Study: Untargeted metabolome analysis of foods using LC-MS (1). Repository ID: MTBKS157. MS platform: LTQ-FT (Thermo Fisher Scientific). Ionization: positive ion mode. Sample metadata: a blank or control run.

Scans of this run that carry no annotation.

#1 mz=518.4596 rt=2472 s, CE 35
m/z (Th),rel_int
506.925,27
503.068,9
500.837,25
483.053,25
477.217,50
473.237,35
301.953,100
248.174,14

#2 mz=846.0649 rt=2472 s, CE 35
m/z (Th),rel_int
784.800,100
773.708,34

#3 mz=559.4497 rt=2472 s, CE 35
m/z (Th),rel_int
548.231,41
542.061,26
541.331,31
531.737,38
524.203,27
517.314,37
502.711,36
491.493,39
474.378,13
396.767,100

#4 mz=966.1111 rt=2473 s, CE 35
m/z (Th),rel_int
938.592,58
907.935,54
899.045,100
320.012,36

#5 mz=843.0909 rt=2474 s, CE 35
m/z (Th),rel_int
834.747,14
825.897,9
824.914,37
823.842,29
783.536,100
673.087,16
531.405,9

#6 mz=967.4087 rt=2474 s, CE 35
m/z (Th),rel_int
923.663,34
885.425,100
665.899,95
600.230,14

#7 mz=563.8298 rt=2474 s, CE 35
m/z (Th),rel_int
547.036,66
545.892,72
518.156,39
511.257,53
506.943,100
501.556,40
464.048,72
456.876,82
452.014,38
404.941,53

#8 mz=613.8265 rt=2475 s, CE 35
m/z (Th),rel_int
602.323,100
595.461,47
571.945,11
500.594,15
251.729,59

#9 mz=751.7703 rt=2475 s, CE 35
m/z (Th),rel_int
734.003,8
729.149,100

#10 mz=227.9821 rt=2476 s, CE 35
m/z (Th),rel_int
210.008,10
204.871,5
186.883,100
171.188,3

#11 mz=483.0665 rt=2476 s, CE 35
m/z (Th),rel_int
465.335,53
446.313,12
441.975,28
436.846,55
354.881,18
324.073,100
283.052,49
207.244,62

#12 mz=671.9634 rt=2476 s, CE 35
m/z (Th),rel_int
653.511,100
536.320,63
444.291,28
295.126,26

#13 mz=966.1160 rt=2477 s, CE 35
m/z (Th),rel_int
492.963,100
274.773,41

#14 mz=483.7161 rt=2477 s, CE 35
m/z (Th),rel_int
466.537,25
465.907,21
464.956,63
455.386,31
452.809,24
446.720,28
427.318,14
406.422,100
353.922,15
283.120,16

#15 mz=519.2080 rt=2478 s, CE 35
m/z (Th),rel_int
503.079,20
500.699,100
483.236,18
473.013,38
460.306,25
402.312,12
281.285,26

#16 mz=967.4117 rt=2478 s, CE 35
m/z (Th),rel_int
901.390,44
699.946,27
559.657,26
542.273,100

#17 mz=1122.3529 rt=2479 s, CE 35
m/z (Th),rel_int
991.248,16
990.154,100
971.269,5
890.026,43
879.345,7
848.059,13
791.067,7
779.243,11
778.246,8
666.252,17

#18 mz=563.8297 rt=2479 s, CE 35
m/z (Th),rel_int
553.476,54
545.906,51
539.916,19
527.004,100
518.109,67
516.378,9
509.969,12
437.978,35
323.193,9
288.017,11

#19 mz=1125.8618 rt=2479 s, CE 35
m/z (Th),rel_int
1067.198,60
964.971,100
761.010,92
514.616,28
328.872,61

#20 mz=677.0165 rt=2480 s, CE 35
m/z (Th),rel_int
633.374,21
631.121,100
596.354,30
339.070,3

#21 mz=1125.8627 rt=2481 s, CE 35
m/z (Th),rel_int
1097.070,13
1080.134,58
1026.816,100

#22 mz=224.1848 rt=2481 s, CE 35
m/z (Th),rel_int
206.816,100
200.879,69
182.888,57
179.970,23
123.920,15

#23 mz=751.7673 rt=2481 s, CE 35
m/z (Th),rel_int
734.884,24
733.327,100
580.323,22
556.984,24
477.732,39
267.980,14

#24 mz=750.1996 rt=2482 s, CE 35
m/z (Th),rel_int
740.434,30
732.692,48
731.804,100
729.714,41
727.713,27
713.729,23
695.644,47
648.406,48
496.584,16
430.297,16

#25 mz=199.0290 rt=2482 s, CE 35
m/z (Th),rel_int
180.925,46
171.154,7
158.005,100
138.992,17
107.026,10
100.039,23
96.937,15
83.010,53
81.031,10
69.908,12

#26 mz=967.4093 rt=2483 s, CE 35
m/z (Th),rel_int
918.090,100

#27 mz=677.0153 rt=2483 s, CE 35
m/z (Th),rel_int
668.012,100
664.766,19
664.159,30
658.872,12
658.043,64
656.569,12
619.025,26
443.343,37
206.852,10

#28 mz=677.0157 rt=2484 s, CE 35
m/z (Th),rel_int
667.239,49
640.617,98
595.856,22
584.527,100
572.146,83
419.172,19

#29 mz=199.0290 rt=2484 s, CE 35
m/z (Th),rel_int
181.146,72
157.925,100
143.031,12
128.040,18
121.118,19
110.962,15
107.020,25
96.939,33
92.967,17
82.968,17

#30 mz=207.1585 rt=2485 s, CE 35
m/z (Th),rel_int
188.895,5
185.892,5
160.934,13
150.919,100
145.011,22
134.912,4
132.865,10
118.880,7
96.945,4
89.088,7
